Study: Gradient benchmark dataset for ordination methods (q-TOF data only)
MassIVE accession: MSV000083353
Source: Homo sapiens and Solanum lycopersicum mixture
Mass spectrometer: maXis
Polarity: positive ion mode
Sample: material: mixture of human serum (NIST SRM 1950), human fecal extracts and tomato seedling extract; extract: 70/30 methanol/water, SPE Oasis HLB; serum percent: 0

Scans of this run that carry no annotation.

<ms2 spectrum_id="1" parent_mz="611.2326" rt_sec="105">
<Mz>112.106 127.035 153.020 155.083 161.131 171.031 177.056 179.034 226.047 234.988 255.213 256.212 257.208 263.056 273.220 274.229 301.071 303.087 304.083 435.279 436.232 436.272 547.355 576.390 577.393 578.390 590.368 594.400</Mz>
<intensity>4 5 30 4 7 12 22 12 5 7 58 8 5 8 13 4 25 65 12 31 4 6 8 100 48 7 5 16</intensity>
</ms2>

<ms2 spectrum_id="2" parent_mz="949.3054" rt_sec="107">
<Mz>97.027 129.057 147.042 149.018 167.034 175.036 177.052 207.067 208.069 209.067 266.060 275.091 303.052 304.051 321.098 350.993 479.100 507.090 508.093 509.103 519.092 603.108 604.119 621.124 622.027 622.135 639.139 640.137</Mz>
<intensity>5 3 5 4 18 5 5 70 10 3 3 14 100 15 16 4 9 26 11 5 5 11 12 22 4 7 15 6</intensity>
</ms2>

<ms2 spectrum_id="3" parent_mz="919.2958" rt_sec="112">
<Mz>97.030 129.054 167.033 177.055 178.058 207.066 217.089 245.081 291.086 292.093 303.051 304.054 309.098</Mz>
<intensity>3 3 11 54 9 3 2 9 17 4 100 25 4</intensity>
</ms2>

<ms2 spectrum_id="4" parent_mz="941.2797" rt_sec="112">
<Mz>116.072 177.058 291.088 303.048 325.017 331.101 337.204 343.160 493.135 622.019 639.128 639.199 640.193 641.202 698.100 861.898</Mz>
<intensity>7 17 6 15 9 7 8 6 16 8 12 100 34 9 6 8</intensity>
</ms2>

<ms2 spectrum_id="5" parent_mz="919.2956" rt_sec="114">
<Mz>97.029 145.028 167.034 177.055 178.057 189.090 217.086 245.082 273.076 291.088 292.088 303.050 304.056 309.099 465.106</Mz>
<intensity>5 3 13 52 5 3 3 10 3 19 3 100 16 3 2</intensity>
</ms2>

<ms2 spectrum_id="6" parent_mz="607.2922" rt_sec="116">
<Mz>144.085 222.111 329.205 340.221 341.190 417.173</Mz>
<intensity>51 82 51 52 58 100</intensity>
</ms2>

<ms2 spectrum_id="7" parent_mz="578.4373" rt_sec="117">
<Mz>147.049 161.130 163.054 167.039 255.214 274.240 277.002 331.234 414.356 432.338 435.267 557.750 560.387 561.395 576.397</Mz>
<intensity>30 70 40 30 100 36 46 30 36 36 32 30 74 31 47</intensity>
</ms2>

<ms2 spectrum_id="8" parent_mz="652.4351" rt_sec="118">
<Mz>107.050 121.064 135.079 161.136 162.134 165.108 173.136 174.143 180.104 255.211 256.210 273.223 329.120 377.293 435.282 436.268 545.361 546.369 574.376 575.381 592.313 592.385 593.386 594.385 602.017 622.038 634.305 634.409</Mz>
<intensity>5 14 7 6 5 8 5 7 6 50 8 7 6 6 6 5 28 7 33 9 8 100 30 8 7 10 6 10</intensity>
</ms2>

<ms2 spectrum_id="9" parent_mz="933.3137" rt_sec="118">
<Mz>97.030 147.048 155.070 167.035 167.073 168.045 175.035 177.050 207.066 208.071 209.062 275.092 287.056 288.064 289.061 303.087 321.097 322.100 328.168 339.103 396.081 449.105 505.153 621.997 622.038 771.288</Mz>
<intensity>6 6 3 11 3 3 9 3 78 5 3 20 100 13 4 5 19 3 3 4 3 6 3 3 3 4</intensity>
</ms2>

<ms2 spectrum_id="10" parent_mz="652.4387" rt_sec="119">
<Mz>105.070 121.064 121.102 156.101 161.098 161.135 164.108 165.092 178.124 182.114 196.137 201.123 255.211 256.217 273.223 274.224 435.274 436.281 545.348 546.348 574.374 575.372 592.384 593.389 594.388 622.024 634.392 635.396</Mz>
<intensity>3 7 4 4 5 10 4 5 8 4 5 3 54 7 10 3 17 4 21 8 35 10 100 49 12 4 16 8</intensity>
</ms2>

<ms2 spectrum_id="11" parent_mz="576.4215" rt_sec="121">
<Mz>114.093 124.110 126.129 127.038 131.086 145.101 147.118 159.116 161.132 173.130 185.136 253.193 255.172 255.210 256.219 273.223 274.227 306.111 307.113 337.199 339.221 398.342 435.274 436.274 558.374 560.395 561.394 574.372</Mz>
<intensity>9 6 4 5 4 5 15 4 35 5 4 11 6 100 18 12 5 4 3 3 5 3 26 4 5 58 15 12</intensity>
</ms2>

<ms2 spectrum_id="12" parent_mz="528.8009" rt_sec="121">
<Mz>97.028 109.101 114.092 121.100 124.112 126.127 127.038 145.049 147.118 159.114 161.133 162.135 255.211 273.220 329.090 398.337 416.353 417.355 418.364 457.206 457.708 458.214 462.753 479.135 519.765 520.269 520.765 527.263</Mz>
<intensity>11 8 17 12 12 12 15 22 12 15 49 9 44 20 14 10 100 29 8 71 26 10 12 28 89 41 17 11</intensity>
</ms2>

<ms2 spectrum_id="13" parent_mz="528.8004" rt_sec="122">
<Mz>85.027 95.049 97.027 97.065 107.086 114.092 115.036 124.112 126.127 127.040 145.050 147.117 161.133 162.137 255.211 329.086 398.339 416.351 417.355 457.206 457.706 458.212 462.750 463.249 479.139 519.766 520.269 520.769</Mz>
<intensity>12 15 10 15 18 14 14 20 14 20 28 32 84 17 47 10 12 100 32 74 24 13 14 10 23 56 37 21</intensity>
</ms2>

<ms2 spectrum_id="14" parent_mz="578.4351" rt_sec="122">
<Mz>114.091 115.092 119.085 121.102 124.108 126.126 127.038 133.103 145.050 145.101 147.118 159.116 161.132 162.138 173.133 199.151 215.179 255.211 256.215 273.220 274.224 398.344 435.275 436.276 560.396 561.397 562.402 576.390</Mz>
<intensity>12 3 3 3 4 5 3 3 3 5 9 7 26 4 5 4 3 100 14 10 3 3 18 6 46 15 3 15</intensity>
</ms2>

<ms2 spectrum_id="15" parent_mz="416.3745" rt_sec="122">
<Mz>97.065 102.978 107.086 114.091 121.102 124.112 126.125 145.101 147.117 149.066 151.114 159.104 161.134 162.133 163.116 173.133 185.130 199.151 255.178 255.210 256.214 273.189 273.223 274.227 293.148 398.340 399.346 414.339</Mz>
<intensity>6 6 11 10 8 7 12 9 13 6 6 7 94 12 20 16 7 8 6 60 21 12 100 12 6 70 12 19</intensity>
</ms2>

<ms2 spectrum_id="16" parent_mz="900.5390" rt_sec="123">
<Mz>85.017 127.039 145.047 163.059 177.054 245.204 255.214 256.220 273.222 287.056 291.088 303.051 368.332 396.327 414.339 415.338 417.259 576.388 595.101 898.431</Mz>
<intensity>20 29 45 25 23 14 100 14 26 27 16 16 14 34 43 28 15 18 15 15</intensity>
</ms2>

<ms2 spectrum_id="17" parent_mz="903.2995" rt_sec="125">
<Mz>85.028 97.014 145.029 145.051 149.020 167.034 177.054 178.058 189.061 197.060 217.088 227.073 245.079 256.212 273.080 287.056 288.020 288.058 289.059 291.087 414.337 449.099 900.494 901.497</Mz>
<intensity>3 2 3 5 2 9 54 4 3 2 3 3 8 3 3 100 3 10 4 20 2 3 14 11</intensity>
</ms2>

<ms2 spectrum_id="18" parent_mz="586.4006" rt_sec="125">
<Mz>109.100 131.082 133.099 134.096 135.099 136.111 137.114 145.048 147.114 157.102 159.117 171.120 211.110 211.148 253.197 254.202 255.214 271.205 388.262 388.297 391.982 475.998 558.026 568.361 569.314 569.368 570.371 571.378</Mz>
<intensity>3 4 4 25 4 49 3 3 6 7 10 3 3 3 23 4 5 8 3 7 3 4 12 100 4 29 20 6</intensity>
</ms2>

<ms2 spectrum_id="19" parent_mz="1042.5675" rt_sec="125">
<Mz>107.052 117.057 127.041 136.113 175.050 253.191 388.309 406.316 424.326 557.066 573.098 623.027 652.194 681.147 793.748 1024.506 1025.485 1025.547 1026.552</Mz>
<intensity>31 24 40 61 23 23 28 26 30 26 24 27 23 23 28 100 32 23 29</intensity>
</ms2>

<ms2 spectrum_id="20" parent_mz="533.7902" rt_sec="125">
<Mz>127.038 133.049 133.102 134.097 135.102 136.111 137.115 138.100 141.103 145.047 159.082 163.064 171.114 173.140 225.132 253.191 254.199 255.212 329.088 347.093 348.094 388.296 424.312 479.143 523.746 524.248 524.770 526.779</Mz>
<intensity>10 10 12 100 21 25 6 5 5 6 5 6 6 4 8 7 6 6 5 10 5 13 5 6 11 6 5 5</intensity>
</ms2>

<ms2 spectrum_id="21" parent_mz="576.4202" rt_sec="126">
<Mz>91.039 97.025 121.100 124.115 133.100 135.115 140.107 142.122 145.100 147.115 159.120 161.132 162.127 173.132 182.157 187.152 201.168 255.211 256.216 273.220 368.332 396.327 397.337 414.338 415.345 435.274 436.273 573.371</Mz>
<intensity>2 2 3 3 2 5 3 10 6 12 8 21 3 9 3 3 3 100 10 12 3 15 4 15 6 13 4 4</intensity>
</ms2>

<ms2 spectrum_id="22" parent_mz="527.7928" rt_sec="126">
<Mz>97.029 107.089 109.101 112.113 121.102 124.112 135.114 136.112 140.104 141.113 142.123 143.129 145.051 147.114 149.131 159.115 161.132 162.130 163.061 255.175 255.212 273.218 414.336 415.343 457.210 457.713 479.141 526.234</Mz>
<intensity>12 13 12 10 15 8 15 8 18 23 39 12 24 14 8 10 100 11 9 8 52 14 21 11 51 14 20 9</intensity>
</ms2>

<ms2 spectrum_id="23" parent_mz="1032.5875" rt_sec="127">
<Mz>85.023 97.027 127.040 142.118 145.050 163.059 182.059 217.074 255.210 256.215 273.222 274.221 295.098 321.153 396.324 414.335 415.344 435.272 576.392 873.744 1028.496 1029.501 1030.529</Mz>
<intensity>11 11 18 17 39 33 11 10 69 10 27 15 14 11 41 100 41 15 25 11 39 58 23</intensity>
</ms2>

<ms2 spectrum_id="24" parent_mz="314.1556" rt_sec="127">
<Mz>89.036 91.052 100.074 103.053 117.030 118.039 121.066 123.044 145.027 146.029 147.041 149.061 150.071 158.091 159.044 177.054 178.061 186.055 196.075 205.048 222.112 293.186</Mz>
<intensity>5 6 5 11 15 6 75 9 100 18 11 19 5 5 4 94 9 5 5 14 13 7</intensity>
</ms2>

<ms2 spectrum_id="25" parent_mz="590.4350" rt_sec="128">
<Mz>133.104 134.097 135.107 136.112 138.121 140.107 141.114 145.099 147.089 147.111 149.127 157.101 161.135 162.136 164.109 173.134 253.198 255.212 256.215 271.203 273.225 435.274 570.379 571.386 572.394 574.370 575.379 588.391</Mz>
<intensity>7 25 8 40 7 24 6 4 4 7 6 5 15 5 4 4 8 100 15 5 17 23 94 31 24 19 11 86</intensity>
</ms2>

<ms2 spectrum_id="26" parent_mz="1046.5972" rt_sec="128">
<Mz>99.043 115.039 136.118 140.108 145.048 163.054 167.003 253.197 255.208 273.222 274.040 295.115 325.114 410.303 412.320 435.270 603.025 603.073 604.090 622.031 1026.523 1027.524 1028.498 1030.476 1030.565 1042.823 1044.429 1044.535</Mz>
<intensity>3 3 5 21 5 5 3 3 16 10 4 4 4 5 10 5 4 6 7 6 14 5 5 5 4 4 4 100</intensity>
</ms2>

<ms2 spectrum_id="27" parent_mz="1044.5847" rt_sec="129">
<Mz>73.013 115.040 134.096 140.106 145.048 163.061 177.057 204.088 253.197 255.210 256.207 273.212 295.102 313.037 325.122 428.075 430.316 574.384 603.079 603.243 604.091 622.036 785.221 1000.370 1026.518 1027.528 1028.536 1030.534</Mz>
<intensity>16 21 31 69 18 60 33 16 30 67 15 29 29 16 18 17 17 16 83 16 33 29 15 15 100 74 23 47</intensity>
</ms2>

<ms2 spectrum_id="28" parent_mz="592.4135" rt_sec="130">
<Mz>121.100 133.103 135.114 140.107 145.101 147.115 149.130 157.096 159.116 161.133 162.135 164.107 165.092 173.129 253.194 255.174 255.213 256.189 256.215 257.223 273.223 274.227 435.275 436.278 546.386 574.371 575.372 590.390</Mz>
<intensity>4 4 4 57 7 10 4 4 5 24 4 5 4 5 4 4 100 4 13 4 12 7 37 6 4 33 13 6</intensity>
</ms2>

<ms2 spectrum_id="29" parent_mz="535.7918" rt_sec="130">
<Mz>115.039 125.092 127.039 134.095 136.113 137.116 140.107 145.049 145.099 147.117 161.131 162.142 178.121 192.040 255.208 256.217 257.221 273.217 408.332 457.213 479.137 512.769 525.266 526.235 526.756 527.257 527.747 534.275</Mz>
<intensity>9 7 21 42 10 12 100 9 7 7 28 11 10 7 23 11 8 10 8 16 13 11 8 7 28 12 8 7</intensity>
</ms2>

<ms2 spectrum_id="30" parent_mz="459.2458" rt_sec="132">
<Mz>85.030 95.087 107.084 109.101 119.082 123.078 123.119 127.036 133.051 133.103 135.117 138.105 139.114 145.051 149.129 151.112 151.149 153.127 163.061 165.169 175.149 176.149 193.160 194.161 202.110 211.168 212.172 337.202</Mz>
<intensity>14 12 15 34 11 11 16 11 8 14 55 12 10 13 18 10 12 10 10 7 51 11 100 11 7 54 13 6</intensity>
</ms2>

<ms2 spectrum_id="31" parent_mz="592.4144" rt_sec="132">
<Mz>109.029 128.041 136.080 140.107 141.103 145.097 147.118 161.132 164.109 178.123 253.193 255.212 256.213 257.220 273.219 274.222 306.112 307.116 412.319 435.276 436.280 546.385 572.356 574.375 575.374 576.379 577.394 578.405</Mz>
<intensity>4 4 4 64 7 4 10 29 6 4 6 100 24 5 16 6 5 8 4 27 14 4 7 37 12 15 5 4</intensity>
</ms2>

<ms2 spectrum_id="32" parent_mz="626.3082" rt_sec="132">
<Mz>331.958 414.978 415.973 456.988 475.995 476.998 477.996 478.993 540.006 541.010 542.010 559.016 560.025 622.024 623.031 624.037</Mz>
<intensity>3 2 3 2 2 3 4 6 3 14 5 5 2 6 100 36</intensity>
</ms2>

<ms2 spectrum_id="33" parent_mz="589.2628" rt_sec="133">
<Mz>140.108 141.107 147.044 147.116 149.143 157.099 161.133 164.112 222.113 253.195 255.212 256.216 273.218 306.050 306.110 307.114 308.115 337.928 339.231 433.262 435.278 546.377 558.016 574.379 575.368 578.386</Mz>
<intensity>21 2 2 6 2 4 11 3 3 3 38 2 5 3 100 19 3 2 2 3 14 2 5 11 4 2</intensity>
</ms2>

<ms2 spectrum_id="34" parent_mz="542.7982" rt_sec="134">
<Mz>96.080 107.084 119.087 126.129 127.038 135.113 145.054 145.099 147.119 157.101 159.117 165.131 176.106 177.054 187.155 197.131 211.148 213.165 253.196 255.211 396.330 414.335 415.337 457.208 509.147 533.762 534.274 534.762</Mz>
<intensity>17 18 17 18 26 16 28 17 26 37 19 17 17 16 13 13 13 23 85 14 21 100 28 34 30 49 35 15</intensity>
</ms2>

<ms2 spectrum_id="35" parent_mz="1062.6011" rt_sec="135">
<Mz>121.069 145.050 147.038 151.117 154.092 163.057 164.105 165.096 206.068 253.195 271.203 284.129 306.111 307.104 325.111 396.324 397.329 414.258 414.334 415.344 416.351 433.241 576.385 577.396 821.285 900.500 1028.499 1029.491</Mz>
<intensity>7 45 7 7 9 15 7 8 7 36 7 13 7 9 26 78 11 8 100 27 11 8 46 14 7 8 15 16</intensity>
</ms2>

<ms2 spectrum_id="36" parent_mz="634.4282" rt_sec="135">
<Mz>131.084 147.118 149.095 157.103 159.118 163.116 180.138 213.168 253.196 254.199 271.205 272.210 377.279 433.258 434.263 545.348 546.348 556.362 557.361 574.373 575.375 576.382 616.387 617.379</Mz>
<intensity>3 3 10 5 2 4 4 2 45 8 18 3 3 18 5 16 4 5 4 100 36 6 9 3</intensity>
</ms2>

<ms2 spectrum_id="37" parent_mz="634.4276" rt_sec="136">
<Mz>121.102 131.086 133.101 140.108 145.101 147.116 149.096 157.102 159.117 163.111 171.118 180.138 253.195 254.199 271.206 272.209 433.258 434.261 517.317 545.347 546.349 556.365 557.366 574.373 575.377 576.379 616.383 617.386</Mz>
<intensity>2 6 2 2 3 3 12 7 4 5 2 2 45 10 18 3 12 4 2 19 8 8 3 100 37 7 11 4</intensity>
</ms2>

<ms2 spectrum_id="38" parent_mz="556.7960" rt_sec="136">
<Mz>121.099 131.085 145.050 145.101 147.117 149.096 157.101 159.118 163.112 253.197 254.200 271.207 412.321 456.199 456.701 457.203 472.341 479.138 512.246 512.747 517.753 518.251 518.753 526.757 527.260 527.761 528.263 547.759</Mz>
<intensity>4 7 6 3 4 18 9 4 7 17 4 4 7 41 15 6 4 5 5 4 9 12 7 100 54 17 6 5</intensity>
</ms2>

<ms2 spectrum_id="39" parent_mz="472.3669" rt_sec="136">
<Mz>107.086 121.099 131.085 145.101 147.117 149.096 157.102 159.118 161.131 162.131 163.113 175.110 197.135 224.158 253.196 254.199 271.207 272.211 273.223 383.296 384.298 394.311 395.310 412.322 413.324 414.333 454.332 455.335</Mz>
<intensity>5 6 8 10 11 24 17 9 5 5 13 7 6 5 55 20 100 22 4 25 6 23 7 81 26 6 13 4</intensity>
</ms2>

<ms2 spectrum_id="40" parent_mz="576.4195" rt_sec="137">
<Mz>107.085 109.101 114.091 121.101 124.112 126.128 127.039 131.085 133.101 143.085 145.050 145.101 147.117 157.101 158.105 159.117 171.117 197.133 211.148 253.196 254.199 271.207 272.210 396.327 433.260 558.380 559.382 560.385</Mz>
<intensity>4 6 13 6 7 11 4 5 8 4 4 6 14 32 4 12 6 6 4 100 20 23 4 6 6 96 35 7</intensity>
</ms2>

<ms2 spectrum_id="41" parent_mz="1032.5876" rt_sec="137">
<Mz>115.039 133.050 145.050 163.061 253.196 254.198 259.082 271.207 295.103 325.115 396.327 397.330 414.337 415.341 576.391 577.394 870.484 900.495 1014.524</Mz>
<intensity>6 5 16 17 24 5 4 12 9 8 54 15 100 27 41 15 7 8 6</intensity>
</ms2>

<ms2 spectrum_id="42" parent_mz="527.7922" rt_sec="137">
<Mz>97.029 114.091 115.039 124.112 126.128 127.039 133.101 145.050 147.117 157.102 159.117 253.196 254.199 271.207 396.327 414.338 415.341 446.738 452.737 456.200 456.702 461.743 462.246 479.139 518.759 519.260 519.760 520.262</Mz>
<intensity>9 8 7 8 10 9 7 14 10 21 8 33 7 7 7 48 14 8 7 48 19 18 9 15 100 64 26 6</intensity>
</ms2>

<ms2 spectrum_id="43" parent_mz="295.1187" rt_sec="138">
<Mz>85.028 87.043 97.027 98.029 99.042 103.037 109.031 115.038 127.039 133.049 135.042 137.023 145.041 147.042 187.034</Mz>
<intensity>44 6 100 8 3 6 14 65 28 8 3 3 4 3 2</intensity>
</ms2>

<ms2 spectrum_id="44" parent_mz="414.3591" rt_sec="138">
<Mz>107.084 109.100 114.091 121.100 124.112 126.128 131.085 133.102 143.086 145.102 147.118 151.112 157.102 159.118 161.133 163.112 171.118 175.111 197.133 211.148 253.196 254.199 271.207 272.210 273.221 396.327 397.330 398.337</Mz>
<intensity>6 9 9 13 9 12 5 12 5 11 22 7 36 23 9 6 9 17 8 9 99 19 78 15 8 100 26 8</intensity>
</ms2>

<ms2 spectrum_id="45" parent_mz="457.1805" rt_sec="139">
<Mz>85.026 87.044 91.037 97.028 98.033 99.044 101.026 109.029 115.039 116.039 127.039 133.050 135.043 145.050 146.053 163.039 163.062 169.048 193.047 199.061 211.059 223.063 229.056 241.072 259.081 277.000 295.101 296.107</Mz>
<intensity>35 7 6 68 4 8 5 30 69 3 83 26 3 100 4 4 17 3 3 4 6 6 6 18 11 3 8 4</intensity>
</ms2>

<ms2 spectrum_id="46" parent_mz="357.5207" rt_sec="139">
<Mz>98.976 107.083 147.116 157.101 158.108 158.995 159.120 161.012 161.133 171.116 173.131 177.007 183.000 187.149 189.009 195.019 201.006 219.018 231.016 236.198 237.030 238.034 253.196 255.044 261.033 279.038 328.264 345.051</Mz>
<intensity>20 11 29 23 14 13 26 14 14 14 14 28 14 12 18 12 38 43 12 11 100 13 39 14 18 34 11 28</intensity>
</ms2>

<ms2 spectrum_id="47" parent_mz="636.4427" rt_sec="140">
<Mz>131.085 147.117 149.096 161.133 163.112 255.211 256.215 273.222 435.274 436.278 547.363 548.366 558.379 559.374 576.389 577.393 578.396 618.399 619.402</Mz>
<intensity>3 3 11 7 5 41 8 7 29 8 18 6 7 3 100 36 7 10 4</intensity>
</ms2>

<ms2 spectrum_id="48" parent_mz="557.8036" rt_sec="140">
<Mz>131.085 140.107 145.050 149.096 161.133 162.135 163.112 255.212 273.222 414.337 457.207 457.708 458.210 458.713 461.743 474.357 479.138 513.250 513.752 518.759 519.255 519.756 527.764 528.265 528.768 529.269 548.771 549.271</Mz>
<intensity>5 2 3 10 12 2 5 7 3 5 60 28 9 2 2 3 3 5 3 10 13 6 100 53 20 6 5 3</intensity>
</ms2>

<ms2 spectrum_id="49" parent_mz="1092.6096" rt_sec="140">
<Mz>115.039 133.050 145.049 149.096 163.060 166.124 255.212 273.222 295.103 325.113 385.310 414.337 435.274 576.391 636.412 1003.510 1032.533 1033.536 1034.539 1035.548 1074.543</Mz>
<intensity>2 2 6 4 7 2 8 7 3 3 3 3 2 2 2 3 100 52 18 4 4</intensity>
</ms2>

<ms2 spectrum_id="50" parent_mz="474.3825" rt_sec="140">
<Mz>107.084 121.101 131.085 135.116 140.106 145.101 147.117 149.097 159.118 161.133 162.134 163.112 173.132 215.180 255.212 256.214 273.222 274.225 357.279 385.311 386.314 396.327 397.326 414.337 415.341 416.344 456.347 457.352</Mz>
<intensity>2 3 7 2 4 3 5 18 5 29 5 11 3 2 30 5 100 18 4 26 7 14 6 90 25 3 10 4</intensity>
</ms2>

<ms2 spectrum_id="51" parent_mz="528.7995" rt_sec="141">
<Mz>97.028 115.038 124.112 126.127 127.038 145.050 147.117 161.132 255.211 256.215 273.221 329.084 358.175 398.343 416.353 417.357 447.745 453.747 457.207 457.708 458.208 462.751 463.252 479.137 519.767 520.266 520.769 521.268</Mz>
<intensity>10 8 9 12 11 18 10 42 32 8 7 8 20 8 72 20 7 6 89 37 10 18 9 13 100 63 24 8</intensity>
</ms2>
